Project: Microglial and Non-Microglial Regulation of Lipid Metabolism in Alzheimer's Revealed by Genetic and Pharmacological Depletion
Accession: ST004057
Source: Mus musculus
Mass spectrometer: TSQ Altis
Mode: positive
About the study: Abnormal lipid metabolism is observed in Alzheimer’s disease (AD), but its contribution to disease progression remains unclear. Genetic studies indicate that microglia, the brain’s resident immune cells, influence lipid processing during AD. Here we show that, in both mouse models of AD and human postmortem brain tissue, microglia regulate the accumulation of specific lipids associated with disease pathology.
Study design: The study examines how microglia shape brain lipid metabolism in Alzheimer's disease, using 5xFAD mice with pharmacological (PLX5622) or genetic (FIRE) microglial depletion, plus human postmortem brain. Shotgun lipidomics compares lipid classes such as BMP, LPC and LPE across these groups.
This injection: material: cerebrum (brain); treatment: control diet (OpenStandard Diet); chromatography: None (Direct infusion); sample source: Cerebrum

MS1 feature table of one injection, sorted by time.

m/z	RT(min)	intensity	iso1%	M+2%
847.7	0.06	6.8e4	-	-
802.8	0.06	5.5e4	-	-
843.0	0.07	9.6e4	-	-
601.3	0.07	9.1e4	-	-
724.9	0.07	4.3e4	-	-
517.6	0.09	1.9e5	-	-
661.4	0.09	1.1e5	-	-
642.8	0.09	8.0e4	-	-
559.1	0.09	7.9e4	-	-
616.8	0.10	2.0e5	-	-
714.8	0.10	4.1e4	-	-
505.2	0.11	2.6e5	-	-
625.1	0.11	2.5e5	-	-
532.4	0.11	1.1e5	-	-
644.3	0.11	6.9e4	-	-
509.9	0.12	9.7e4	-	-
492.4	0.14	1.3e5	-	-
630.8	0.14	8.3e4	-	-
588.1	0.14	6.4e4	-	-
591.7	0.15	1.8e5	-	-
717.7	0.15	1.0e5	-	-
487.5	0.16	4.0e4	-	-
724.3	0.17	7.4e4	-	-
658.6	0.17	7.0e4	-	-
616.2	0.19	2.0e5	-	-
706.8	0.19	6.2e4	-	-
705.7	0.19	5.8e4	-	-
716.0	0.19	4.9e4	-	-
634.7	0.20	2.1e5	-	-
530.5	0.20	1.0e5	-	-
643.4	0.20	8.7e4	-	-
559.5	0.20	4.0e4	-	-
618.1	0.21	3.9e5	-	-
502.8	0.21	1.1e5	-	-
579.7	0.21	6.8e4	-	-
729.5	0.21	6.7e4	-	-
646.7	0.21	4.3e4	-	-
767.9	0.21	3.8e4	-	-
563.7	0.22	2.2e5	-	-
482.7	0.22	9.1e4	-	-
659.5	0.22	6.3e4	-	-
845.1	0.22	4.1e4	-	-
744.5	0.22	4.1e4	-	-
727.7	0.22	3.8e4	-	-
505.2	0.23	2.5e5	-	-
632.6	0.23	8.0e4	-	-
741.8	0.25	3.1e4	-	-
667.1	0.26	9.6e4	-	-
